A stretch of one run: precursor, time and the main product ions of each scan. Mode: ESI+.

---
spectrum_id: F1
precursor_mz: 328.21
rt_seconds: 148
mz_array: [70.01,72.02,83.99,84.03,86.04,110.03,116.03,117.03,120.04,129.06,149.02,185.13,186.14,192.93,210.95,213.13,229.13]
intensity_array: [0.115,0.276,0.094,0.045,0.554,0.096,1.000,0.058,0.031,0.138,0.063,0.415,0.068,0.030,0.042,0.034,0.117]

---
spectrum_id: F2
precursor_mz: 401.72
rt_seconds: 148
mz_array: [70.01,84.03,129.06,130.01,136.04,147.04,172.11,181.10,182.10,183.08,183.12,200.11,227.08,233.10,244.11,261.10,264.15,271.19,281.18,299.19,300.19,396.25]
intensity_array: [0.196,0.222,0.292,0.286,0.422,0.611,0.104,0.214,0.100,0.083,0.161,0.086,0.260,0.212,1.000,0.095,0.079,0.081,0.298,0.452,0.089,0.123]

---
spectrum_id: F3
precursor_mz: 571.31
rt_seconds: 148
mz_array: [70.01,127.05,133.02,197.10,213.06,213.09,215.11,216.11,225.10,230.09,231.09,243.11,244.11,329.17]
intensity_array: [0.063,0.055,0.059,0.052,0.128,0.036,0.407,0.075,0.051,1.000,0.071,0.203,0.039,0.060]

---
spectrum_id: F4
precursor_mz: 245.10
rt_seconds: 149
mz_array: [83.99,116.94,122.96,130.02,131.03,132.04,144.04,156.99,157.05,158.06,167.04,168.05,169.05,170.06,171.07,172.08,173.08,182.06,183.07,185.96,200.99,228.08]
intensity_array: [0.081,0.072,0.061,0.483,0.091,0.091,0.103,0.064,0.407,0.151,0.396,0.477,0.071,0.225,0.404,1.000,0.104,0.932,0.079,0.178,0.063,0.218]

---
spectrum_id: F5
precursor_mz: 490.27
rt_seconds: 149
mz_array: [86.04,150.05,155.04,164.07,198.08,212.10,215.11,216.09,217.10,230.11,234.11,263.15,264.16,265.17,291.15,292.15,293.17,311.18,312.18,329.19,406.22,436.23]
intensity_array: [0.142,0.182,0.150,0.137,0.309,0.549,0.110,1.000,0.139,0.390,0.449,0.742,0.174,0.129,0.350,0.126,0.205,0.778,0.133,0.137,0.147,0.106]

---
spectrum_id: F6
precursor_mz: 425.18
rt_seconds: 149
mz_array: [70.01,86.04,110.02,116.03,120.04,129.06,143.04,162.06,171.04,198.06,228.07,242.08,246.09,263.12,264.10,265.10,282.11,289.13,341.14,342.14,389.16,390.16]
intensity_array: [0.117,0.095,0.104,0.169,0.230,0.110,0.071,0.101,0.156,0.331,0.131,0.077,0.257,0.119,1.000,0.233,0.140,0.122,0.806,0.153,0.587,0.107]

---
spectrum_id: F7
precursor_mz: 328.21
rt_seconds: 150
mz_array: [70.01,72.02,83.99,84.03,86.04,110.02,116.03,117.03,120.04,127.04,129.06,149.02,156.04,166.02,176.09,183.08,185.13,186.14,210.94,215.11,229.13,234.10]
intensity_array: [0.187,0.501,0.202,0.161,0.810,0.370,1.000,0.108,0.073,0.069,0.209,0.203,0.078,0.113,0.138,0.071,0.594,0.114,0.106,0.079,0.246,0.084]

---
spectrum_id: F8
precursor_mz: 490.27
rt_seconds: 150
mz_array: [116.02,127.04,150.05,164.07,180.07,198.08,212.10,216.10,217.10,230.11,234.11,263.15,264.16,265.17,291.15,293.17,311.18,321.17,329.19,339.18,357.19,406.23]
intensity_array: [0.111,0.096,0.179,0.094,0.103,0.135,0.416,1.000,0.134,0.375,0.461,0.753,0.159,0.105,0.414,0.156,0.590,0.167,0.127,0.169,0.084,0.190]

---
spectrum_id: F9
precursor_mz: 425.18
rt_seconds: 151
mz_array: [83.99,110.02,116.02,120.03,129.06,130.02,132.04,171.04,174.05,186.06,198.06,228.08,246.09,247.10,264.10,265.10,282.12,289.13,341.14,342.14,389.16,390.17]
intensity_array: [0.131,0.079,0.217,0.170,0.102,0.106,0.104,0.107,0.102,0.124,0.202,0.106,0.235,0.166,1.000,0.169,0.112,0.189,0.608,0.120,0.465,0.169]

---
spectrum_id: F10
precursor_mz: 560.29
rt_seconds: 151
mz_array: [70.01,86.04,116.02,127.04,129.06,143.04,155.04,156.04,171.04,187.08,203.07,204.08,217.09,218.09,230.13,231.07,256.15,311.18,325.14,329.20,330.19,344.16]
intensity_array: [0.131,0.136,0.059,0.075,0.104,0.083,0.080,0.053,0.153,0.073,0.436,0.052,1.000,0.153,0.107,0.544,0.081,0.063,0.064,0.114,0.070,0.059]

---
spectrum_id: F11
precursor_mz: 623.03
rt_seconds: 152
mz_array: [289.92,291.92,331.94,351.95,353.94,393.96,413.97,415.96,455.98,457.98,475.99,477.98,540.00,541.01,558.01,623.03]
intensity_array: [0.058,0.036,0.078,0.062,0.041,0.159,0.132,0.108,0.141,0.041,0.212,0.312,0.797,0.111,0.295,1.000]

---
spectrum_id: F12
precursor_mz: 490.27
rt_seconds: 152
mz_array: [86.04,116.03,129.06,136.03,150.05,164.07,171.04,198.08,212.10,215.11,216.10,217.10,230.11,234.11,263.15,264.16,291.15,293.17,311.18,329.19,339.17,406.23]
intensity_array: [0.256,0.117,0.205,0.133,0.239,0.125,0.127,0.221,0.493,0.118,1.000,0.138,0.309,0.231,0.618,0.186,0.298,0.192,0.216,0.217,0.119,0.404]

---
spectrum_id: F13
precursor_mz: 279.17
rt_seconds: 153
mz_array: [72.02,84.03,86.04,98.93,104.98,105.02,116.02,116.94,120.04,129.06,134.95,158.96,167.92,176.96,176.98,194.97,197.94,210.13,212.98,214.99,230.13,256.14]
intensity_array: [0.106,0.210,0.104,1.000,0.080,0.115,0.274,0.593,0.068,0.344,0.336,0.202,0.084,0.336,0.346,0.460,0.076,0.078,0.196,0.076,0.115,0.101]

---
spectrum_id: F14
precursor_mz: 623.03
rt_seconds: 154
mz_array: [287.93,289.92,329.17,331.94,333.93,351.95,353.94,393.96,413.97,415.96,455.98,457.98,475.99,477.98,478.98,540.00,541.01,558.01,559.02,623.03]
intensity_array: [0.037,0.044,0.053,0.072,0.041,0.066,0.044,0.150,0.129,0.130,0.130,0.043,0.196,0.347,0.047,0.859,0.081,0.297,0.039,1.000]

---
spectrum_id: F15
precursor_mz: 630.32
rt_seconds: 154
mz_array: [129.06,147.04,173.09,199.04,201.09,216.07,227.08,240.11,244.07,244.11,245.11,329.17,359.19,369.18,387.19,391.19,484.25,630.33]
intensity_array: [0.031,0.152,0.056,0.034,0.042,0.042,0.041,0.065,0.046,1.000,0.167,0.099,0.033,0.070,0.083,0.105,0.048,0.280]

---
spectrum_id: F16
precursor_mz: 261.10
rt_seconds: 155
mz_array: [86.01,98.93,103.01,114.01,116.94,120.04,121.04,131.01,134.95,152.97,158.96,169.03,170.03,170.06,171.04,176.97,194.99,200.99,215.09,233.11,261.10]
intensity_array: [0.129,0.856,0.091,0.217,0.397,1.000,0.064,0.063,0.162,0.031,0.054,0.036,0.491,0.057,0.051,0.054,0.061,0.062,0.034,0.085,0.083]

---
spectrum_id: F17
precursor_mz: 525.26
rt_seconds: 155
mz_array: [70.01,84.03,86.01,86.04,110.02,120.04,129.06,130.01,143.08,147.04,155.04,171.04,213.10,226.10,227.08,244.11,245.11,261.10,279.12,295.13,337.09,348.11]
intensity_array: [0.111,0.066,0.091,0.094,0.078,0.099,0.064,0.076,0.068,0.367,0.065,0.129,0.087,0.064,0.095,1.000,0.150,0.148,0.065,0.053,0.134,0.066]

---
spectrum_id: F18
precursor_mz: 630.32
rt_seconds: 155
mz_array: [129.06,147.04,227.08,240.11,244.11,245.11,329.17,359.20,369.18,387.19,391.19,392.19,484.25,630.32]
intensity_array: [0.061,0.175,0.050,0.065,1.000,0.153,0.036,0.031,0.079,0.088,0.107,0.032,0.042,0.241]

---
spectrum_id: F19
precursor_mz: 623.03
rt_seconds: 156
mz_array: [289.92,331.94,351.95,353.95,393.96,413.97,415.96,455.98,457.98,475.99,477.98,540.00,541.01,558.01,559.02,623.03]
intensity_array: [0.052,0.078,0.059,0.050,0.128,0.122,0.108,0.132,0.039,0.156,0.286,0.771,0.106,0.275,0.047,1.000]

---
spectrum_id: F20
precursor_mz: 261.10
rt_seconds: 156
mz_array: [71.89,86.01,98.93,110.02,114.01,116.94,120.04,130.02,134.96,139.96,152.97,158.96,170.03,170.06,176.97,185.96,200.99]
intensity_array: [0.032,0.038,1.000,0.036,0.097,0.446,0.350,0.045,0.243,0.042,0.058,0.073,0.186,0.041,0.073,0.078,0.058]

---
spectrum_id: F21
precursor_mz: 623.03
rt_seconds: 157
mz_array: [289.92,291.92,329.94,331.94,351.95,353.94,393.96,413.97,415.96,455.98,475.99,477.98,540.00,541.01,558.01,623.03]
intensity_array: [0.048,0.040,0.042,0.082,0.062,0.041,0.162,0.128,0.128,0.137,0.185,0.333,0.806,0.076,0.284,1.000]

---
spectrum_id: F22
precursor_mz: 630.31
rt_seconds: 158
mz_array: [70.01,86.04,127.04,129.06,147.04,155.04,183.09,227.08,229.13,240.11,244.11,245.11,255.09,272.12,325.14,386.14,387.20,403.16,518.23,614.30,615.30,630.33]
intensity_array: [0.084,0.107,0.098,0.104,0.207,0.141,0.093,0.141,0.366,0.112,1.000,0.142,0.305,0.238,0.139,0.090,0.124,0.090,0.240,0.247,0.092,0.334]

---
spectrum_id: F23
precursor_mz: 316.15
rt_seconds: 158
mz_array: [70.01,104.00,104.99,112.04,141.06,149.02,157.07,183.09,185.06,195.05,200.12,213.06,227.09,229.13,255.09,272.12,273.12,316.16]
intensity_array: [0.127,0.054,0.036,0.075,0.035,0.161,0.055,0.079,0.032,0.034,0.160,0.129,0.078,0.078,0.110,1.000,0.134,0.147]

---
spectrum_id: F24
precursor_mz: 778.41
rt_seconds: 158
mz_array: [127.04,155.04,156.05,183.12,187.07,244.11,268.11,325.14,325.17,357.16,358.17,394.23,422.23,423.23,454.22,455.23,511.25,512.25,592.31,593.31,631.33,778.41]
intensity_array: [0.110,0.266,0.048,0.059,0.133,0.074,0.104,0.129,0.077,0.222,0.050,0.131,0.071,0.077,0.745,0.258,0.451,0.111,0.178,0.056,0.055,1.000]

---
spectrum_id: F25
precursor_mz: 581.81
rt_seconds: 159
mz_array: [86.01,143.04,143.08,155.04,171.04,171.08,183.12,211.12,268.11,268.14,353.20,381.21,410.23,411.72,412.22,438.23,440.23,496.76,497.26,497.76,555.29,556.29]
intensity_array: [0.072,0.125,0.372,0.137,0.415,0.055,0.269,0.074,0.147,0.081,0.255,0.134,0.065,0.355,0.183,0.073,0.071,1.000,0.575,0.152,0.356,0.129]

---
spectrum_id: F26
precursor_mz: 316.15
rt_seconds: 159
mz_array: [70.01,104.99,112.04,149.02,150.02,155.08,157.07,176.96,183.09,194.97,197.94,200.12,201.09,213.06,227.09,229.13,255.08,272.12,273.12,274.95,292.97,316.17]
intensity_array: [0.173,0.130,0.110,0.427,0.058,0.109,0.056,0.047,0.106,0.049,0.048,0.193,0.098,0.173,0.069,0.130,0.133,1.000,0.125,0.049,0.057,0.120]

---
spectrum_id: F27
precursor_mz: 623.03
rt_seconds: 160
mz_array: [289.92,331.94,351.95,353.94,393.96,413.97,415.96,455.98,457.98,475.99,477.98,540.00,541.01,558.01,623.03]
intensity_array: [0.059,0.079,0.058,0.039,0.143,0.104,0.099,0.143,0.046,0.167,0.334,0.782,0.089,0.280,1.000]

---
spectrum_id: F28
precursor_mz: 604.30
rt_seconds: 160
mz_array: [70.01,72.02,86.04,116.02,136.03,169.10,170.10,197.10,227.08,229.09,233.10,245.09,261.10,262.10,326.16,327.16,360.18,441.23,461.24,489.23,490.24,604.30]
intensity_array: [0.236,0.162,0.120,0.174,0.551,0.461,0.142,0.401,0.795,0.142,0.637,0.183,0.905,0.173,1.000,0.184,0.374,0.296,0.169,0.735,0.289,0.590]

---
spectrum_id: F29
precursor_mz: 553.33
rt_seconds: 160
mz_array: [70.01,86.01,86.04,120.04,130.01,136.03,143.04,147.04,169.10,171.04,183.12,211.12,212.12,215.11,226.09,227.08,244.11,245.10,310.19,343.18,553.33]
intensity_array: [0.091,0.031,0.067,0.049,0.044,0.039,0.036,0.198,0.038,0.057,0.154,0.204,0.047,0.034,0.046,0.095,1.000,0.160,0.032,0.040,0.062]

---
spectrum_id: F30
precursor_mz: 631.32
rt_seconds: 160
mz_array: [110.02,120.04,129.06,143.05,155.04,157.07,171.04,173.10,228.11,229.13,244.10,245.10,255.09,268.11,272.12,302.12,314.15,341.17,415.21,518.24,614.29,631.32]
intensity_array: [0.069,0.107,0.079,0.053,0.163,0.067,0.088,0.062,0.072,0.237,0.147,0.103,0.144,0.067,0.058,0.170,0.061,0.072,0.092,0.103,0.071,1.000]

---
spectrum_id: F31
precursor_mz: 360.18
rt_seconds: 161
mz_array: [70.01,84.03,86.04,98.01,104.00,116.02,120.04,132.06,163.04,181.07,183.12,201.08,213.10,214.10,217.11,229.13,230.13,245.11,256.94,292.97]
intensity_array: [0.446,0.033,0.034,0.030,0.234,0.177,0.383,0.053,0.031,0.042,0.077,0.035,0.354,0.047,0.084,1.000,0.095,0.031,0.031,0.039]

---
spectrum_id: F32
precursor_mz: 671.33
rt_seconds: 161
mz_array: [70.01,195.08,199.04,227.08,243.11,244.11,296.11,324.14,342.15,358.18,359.19,455.24,456.25,457.25,671.32]
intensity_array: [0.038,0.037,0.039,0.084,0.053,0.043,0.064,0.135,0.060,0.231,0.033,1.000,0.271,0.046,0.041]

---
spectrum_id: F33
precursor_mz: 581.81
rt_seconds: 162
mz_array: [86.01,136.04,143.08,155.05,156.04,171.04,183.12,211.11,229.13,268.11,284.15,302.16,353.21,375.17,381.20,411.72,412.22,438.23,496.76,497.26,497.75,555.29]
intensity_array: [0.148,0.133,0.374,0.190,0.100,0.512,0.300,0.109,0.115,0.091,0.089,0.372,0.254,0.165,0.125,0.276,0.162,0.144,1.000,0.332,0.103,0.360]

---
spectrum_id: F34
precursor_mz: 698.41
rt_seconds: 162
mz_array: [70.01,143.08,171.08,183.12,199.08,211.12,217.09,268.15,294.16,312.17,313.18,318.15,319.15,383.22,454.29,482.29,483.29,510.29,528.30,529.30,530.30,698.41]
intensity_array: [0.093,0.088,0.054,0.398,0.089,0.514,0.832,0.250,0.204,1.000,0.198,0.521,0.129,0.136,0.074,0.372,0.097,0.102,0.599,0.197,0.065,0.096]

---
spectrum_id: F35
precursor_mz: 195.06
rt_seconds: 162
mz_array: [70.90,71.90,72.88,83.01,90.90,100.89,108.99,110.02,111.94,123.00,130.92,132.92,138.03,142.91,148.93,150.93,155.94,173.95,195.06]
intensity_array: [0.070,0.036,0.097,0.050,0.103,0.055,0.030,0.269,0.065,0.076,0.044,0.393,1.000,0.126,0.052,0.364,0.047,0.055,0.251]

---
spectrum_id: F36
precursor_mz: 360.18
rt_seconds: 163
mz_array: [70.01,86.04,98.01,98.92,104.00,110.02,116.03,120.04,132.06,153.06,163.04,169.10,183.12,188.04,200.11,212.05,213.10,217.11,229.13,230.13,274.95,292.97]
intensity_array: [0.308,0.152,0.041,0.063,0.256,0.063,0.138,0.321,0.037,0.046,0.036,0.096,0.036,0.052,0.049,0.037,0.287,0.058,1.000,0.078,0.050,0.078]

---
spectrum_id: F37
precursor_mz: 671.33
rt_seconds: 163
mz_array: [70.01,86.04,171.04,189.06,195.08,199.04,199.08,213.10,227.08,243.11,296.11,324.14,342.15,358.19,359.19,411.18,455.24,456.25]
intensity_array: [0.037,0.035,0.039,0.035,0.033,0.033,0.042,0.041,0.096,0.077,0.094,0.071,0.103,0.273,0.041,0.035,1.000,0.209]

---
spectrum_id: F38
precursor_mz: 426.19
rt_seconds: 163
mz_array: [70.01,83.99,86.04,110.02,116.02,120.04,121.04,129.06,136.03,137.04,143.08,173.09,229.13,235.09,266.10,279.12,283.13,284.12,302.12,318.14,363.17]
intensity_array: [0.071,0.036,0.057,0.069,0.257,0.526,0.040,0.050,1.000,0.082,0.031,0.039,0.031,0.033,0.037,0.042,0.206,0.036,0.031,0.034,0.032]

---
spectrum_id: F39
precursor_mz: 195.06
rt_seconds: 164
mz_array: [70.90,72.88,83.01,84.03,88.91,90.90,108.91,110.02,123.00,130.92,132.92,138.03,139.03,148.93,150.93,155.94,168.95,173.95,195.06]
intensity_array: [0.031,0.155,0.091,0.038,0.036,0.131,0.032,0.154,0.134,0.040,0.345,1.000,0.034,0.045,0.315,0.060,0.103,0.067,0.252]

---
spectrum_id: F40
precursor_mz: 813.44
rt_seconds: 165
mz_array: [183.12,187.04,211.12,217.09,268.14,286.12,294.16,312.18,313.18,318.15,383.18,496.27,497.28,498.25,510.29,528.30,529.30,530.31,569.33,597.32,598.33,813.44]
intensity_array: [0.277,0.065,0.342,0.549,0.072,0.124,0.138,1.000,0.139,0.510,0.120,0.143,0.067,0.105,0.080,0.909,0.312,0.085,0.073,0.527,0.151,0.216]

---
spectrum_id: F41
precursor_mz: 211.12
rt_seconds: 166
mz_array: [70.01,71.99,72.88,86.04,90.85,98.01,104.99,110.01,114.05,127.04,130.92,132.92,138.09,139.09,148.94,150.93,154.04,155.12,167.12,183.12,184.13,211.12]
intensity_array: [0.548,0.079,0.089,0.204,0.063,0.620,0.085,0.137,0.409,0.088,0.134,0.114,1.000,0.078,0.124,0.250,0.363,0.095,0.065,0.329,0.071,0.836]

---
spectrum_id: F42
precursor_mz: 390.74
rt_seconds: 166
mz_array: [70.01,84.03,112.03,147.04,148.99,183.12,196.07,197.10,211.12,214.08,224.07,229.13,230.13,232.09,233.10,244.11,271.15,272.15,307.48,341.24,355.17,356.18]
intensity_array: [0.273,0.153,1.000,0.236,0.164,0.137,0.104,0.121,0.146,0.214,0.116,0.354,0.115,0.394,0.110,0.423,0.876,0.136,0.098,0.206,0.881,0.197]

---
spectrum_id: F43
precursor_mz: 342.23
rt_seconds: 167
mz_array: [70.01,83.99,84.03,86.04,98.01,104.98,110.02,120.04,129.06,132.06,163.04,175.07,183.12,184.12,199.15,217.11,225.60,229.13,230.13,239.60,244.14,266.15]
intensity_array: [0.372,0.064,0.065,0.236,0.080,0.249,0.368,0.079,0.160,0.054,0.160,0.055,0.143,0.062,0.060,0.079,0.079,1.000,0.156,0.086,0.064,0.085]

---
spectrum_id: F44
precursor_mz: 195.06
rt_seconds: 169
mz_array: [70.90,72.88,83.01,90.90,100.90,104.99,108.99,110.02,111.94,123.00,130.92,132.92,135.00,138.03,139.03,142.91,148.94,150.93,154.04,155.94,168.94,195.06]
intensity_array: [0.112,0.066,0.098,0.127,0.063,0.035,0.039,0.337,0.048,0.104,0.035,0.416,0.046,1.000,0.041,0.111,0.056,0.378,0.034,0.060,0.054,0.264]

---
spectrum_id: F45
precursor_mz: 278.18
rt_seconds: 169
mz_array: [84.03,86.04,98.93,101.90,116.94,117.03,127.04,129.06,130.02,134.96,152.97,176.96,178.97,194.97,196.96,210.13,212.96,212.99,228.15,229.13,233.11,256.14]
intensity_array: [0.144,0.129,1.000,0.067,0.483,0.073,0.075,0.268,0.078,0.177,0.139,0.355,0.061,0.427,0.097,0.097,0.066,0.101,0.069,0.228,0.061,0.093]

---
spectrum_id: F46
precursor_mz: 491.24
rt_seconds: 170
mz_array: [70.01,98.01,112.04,116.03,120.04,129.06,136.03,155.04,166.06,171.04,185.13,201.09,213.10,226.09,231.08,244.14,245.11,251.11,263.12,264.12,279.12,311.17]
intensity_array: [0.168,0.087,0.086,0.224,0.063,0.072,0.205,0.130,0.080,0.078,0.197,0.061,1.000,0.075,0.059,0.059,0.059,0.066,0.397,0.096,0.073,0.079]

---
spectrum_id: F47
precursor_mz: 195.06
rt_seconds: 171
mz_array: [70.90,72.88,90.90,98.92,100.90,108.91,110.03,123.00,132.92,138.03,139.03,142.91,148.93,150.93,153.94,155.94,168.94,195.06]
intensity_array: [0.079,0.049,0.097,0.052,0.048,0.056,0.264,0.124,0.398,1.000,0.076,0.096,0.087,0.308,0.044,0.059,0.043,0.351]

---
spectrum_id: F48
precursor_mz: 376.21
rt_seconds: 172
mz_array: [70.01,84.03,86.04,103.00,104.01,110.03,116.03,120.04,121.04,129.06,130.04,147.08,149.02,150.03,167.05,168.05,229.12,233.14,243.11,263.12,274.95,292.97]
intensity_array: [0.167,0.132,0.393,0.042,0.041,0.037,0.368,1.000,0.079,0.091,0.050,0.042,0.127,0.053,0.047,0.043,0.061,0.154,0.091,0.044,0.050,0.194]

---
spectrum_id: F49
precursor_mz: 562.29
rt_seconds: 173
mz_array: [70.01,104.00,112.03,116.02,120.03,129.06,130.04,136.04,143.04,171.04,175.07,185.06,203.07,211.12,217.09,229.13,230.13,316.12,337.09,359.18,360.18]
intensity_array: [0.046,0.126,0.043,0.043,0.046,0.034,0.053,0.066,0.031,0.042,0.123,0.261,0.123,0.032,0.046,1.000,0.136,0.073,0.033,0.061,0.096]

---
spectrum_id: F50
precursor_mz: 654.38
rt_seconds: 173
mz_array: [86.04,183.12,195.08,200.11,211.12,228.11,308.18,325.17,330.19,331.19,337.09,338.09,427.25,428.25,429.25]
intensity_array: [0.036,0.078,0.059,0.110,0.082,0.085,0.066,0.051,0.182,0.042,0.120,0.031,1.000,0.205,0.036]

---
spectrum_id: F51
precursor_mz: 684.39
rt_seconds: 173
mz_array: [70.01,86.04,185.13,213.06,215.11,216.12,230.09,231.09,243.11,244.11,302.15,328.21,329.17,356.20,357.21,427.28,428.29,455.28,456.28,684.39]
intensity_array: [0.037,0.092,0.047,0.061,0.170,0.038,1.000,0.134,0.823,0.151,0.040,0.031,0.107,0.440,0.083,0.056,0.031,0.099,0.051,0.046]

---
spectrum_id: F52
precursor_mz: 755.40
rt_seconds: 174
mz_array: [70.01,86.04,167.05,184.08,195.05,212.08,213.08,226.09,229.13,230.13,309.13,316.14,343.18,355.15,413.19,423.22,440.24,441.25,472.23,527.24,738.37,755.40]
intensity_array: [0.049,0.101,0.055,0.119,0.054,0.675,0.062,0.096,1.000,0.128,0.065,0.109,0.083,0.077,0.083,0.064,0.896,0.218,0.090,0.089,0.063,0.107]

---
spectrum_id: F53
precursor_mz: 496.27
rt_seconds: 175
mz_array: [70.01,83.99,86.04,116.03,120.04,129.06,171.04,183.04,183.12,184.12,211.12,213.09,238.09,239.10,249.10,266.09,267.09,268.15,330.92,351.19,352.19,450.27]
intensity_array: [0.300,0.109,0.143,0.100,0.153,0.265,0.107,0.177,1.000,0.162,0.094,0.081,0.309,0.064,0.075,0.902,0.115,0.063,0.066,0.814,0.250,0.078]

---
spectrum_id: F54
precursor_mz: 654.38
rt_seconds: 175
mz_array: [86.04,126.01,183.12,200.11,211.11,213.10,228.11,308.18,312.18,325.17,330.19,337.09,427.25,428.25,617.27]
intensity_array: [0.059,0.031,0.060,0.140,0.105,0.047,0.085,0.082,0.044,0.030,0.208,0.077,1.000,0.263,0.032]

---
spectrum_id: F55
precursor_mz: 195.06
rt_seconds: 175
mz_array: [70.90,72.88,88.99,90.89,98.93,100.89,108.91,108.99,110.03,116.99,123.00,130.92,132.92,138.03,139.03,142.91,150.93,155.94,168.94,195.06]
intensity_array: [0.067,0.102,0.033,0.083,0.062,0.038,0.030,0.039,0.176,0.042,0.208,0.049,0.368,1.000,0.043,0.076,0.414,0.056,0.036,0.297]

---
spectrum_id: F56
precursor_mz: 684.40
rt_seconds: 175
mz_array: [70.01,86.04,136.03,155.04,171.04,213.06,213.10,215.11,229.13,230.09,231.10,243.11,244.11,302.15,326.19,327.20,328.19,329.17,356.20,357.21,373.12,455.29]
intensity_array: [0.067,0.132,0.052,0.089,0.108,0.093,0.080,0.194,0.151,1.000,0.174,0.950,0.141,0.055,0.186,0.055,0.052,0.079,0.471,0.087,0.053,0.145]

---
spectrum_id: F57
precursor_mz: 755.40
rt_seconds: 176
mz_array: [86.04,167.05,184.08,195.05,203.04,212.08,213.08,226.09,229.13,230.13,244.11,288.14,309.13,316.13,343.19,413.20,423.22,440.24,441.25,510.22,527.24,755.40]
intensity_array: [0.127,0.081,0.132,0.064,0.041,0.757,0.071,0.042,1.000,0.136,0.070,0.045,0.060,0.106,0.088,0.062,0.065,0.691,0.189,0.046,0.109,0.093]

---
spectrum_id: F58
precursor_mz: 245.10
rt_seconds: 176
mz_array: [70.01,98.01,98.92,99.02,101.90,103.00,120.04,121.04,126.03,137.03,153.03,154.04,155.04,167.95,168.88,172.08,182.98,185.96,186.90,200.99,218.11,245.11]
intensity_array: [0.112,0.181,0.165,0.050,0.052,0.063,0.731,0.066,0.042,0.063,0.076,1.000,0.048,0.055,0.080,0.111,0.043,0.138,0.051,0.052,0.046,0.158]

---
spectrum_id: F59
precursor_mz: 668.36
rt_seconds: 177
mz_array: [70.01,167.05,184.07,195.04,201.09,212.08,213.08,229.13,230.13,264.11,309.13,326.15,343.19,440.24,441.25]
intensity_array: [0.052,0.070,0.134,0.071,0.139,0.654,0.065,1.000,0.131,0.054,0.070,0.082,0.095,0.470,0.097]

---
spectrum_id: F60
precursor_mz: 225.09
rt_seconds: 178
mz_array: [157.04,167.03,168.03,181.04,183.05,184.06,208.06,209.05,210.06,211.06,225.09]
intensity_array: [0.018,0.015,0.023,0.017,0.017,0.016,0.015,0.026,0.459,0.055,1.000]

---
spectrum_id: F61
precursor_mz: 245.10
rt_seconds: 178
mz_array: [70.01,98.01,98.92,102.92,103.01,104.99,120.04,121.04,124.04,131.01,137.03,140.97,153.03,154.04,167.95,172.08,182.97,185.96,186.90,200.99,217.10,245.11]
intensity_array: [0.097,0.338,0.068,0.123,0.131,0.073,1.000,0.104,0.083,0.077,0.070,0.060,0.161,0.991,0.104,0.116,0.056,0.092,0.066,0.148,0.073,0.176]

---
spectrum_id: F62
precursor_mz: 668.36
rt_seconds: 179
mz_array: [70.01,86.01,86.04,155.05,171.04,184.08,195.05,201.09,212.08,213.09,229.10,229.13,230.13,244.11,264.12,309.13,326.16,343.18,423.22,440.24,441.25,622.02]
intensity_array: [0.075,0.048,0.063,0.039,0.052,0.135,0.070,0.102,0.531,0.118,0.040,1.000,0.164,0.059,0.063,0.063,0.106,0.104,0.063,0.340,0.186,0.040]

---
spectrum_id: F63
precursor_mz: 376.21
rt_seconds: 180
mz_array: [70.01,120.04,121.04,183.12,217.11,229.13,230.13]
intensity_array: [0.283,0.617,0.069,0.060,0.082,1.000,0.111]

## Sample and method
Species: Bacteroides vulgatus
Mass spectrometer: impact HD
Preparation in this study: Cultures in diluted BHI, anaerobic, 48 h; extracted with 50% methanol-water; UltiMate 3000 UPLC, Kinetex C18 column (50x2.1 mm, 1.7 um), Maxis Impact Q-TOF, ESI positive mode.
Setting: anaerobic
Extract: 50% methanol-water
Treatment: chemical mixture
Strain: ATCC 8482
Time: 48 h
Medium: diluted BHI
Study: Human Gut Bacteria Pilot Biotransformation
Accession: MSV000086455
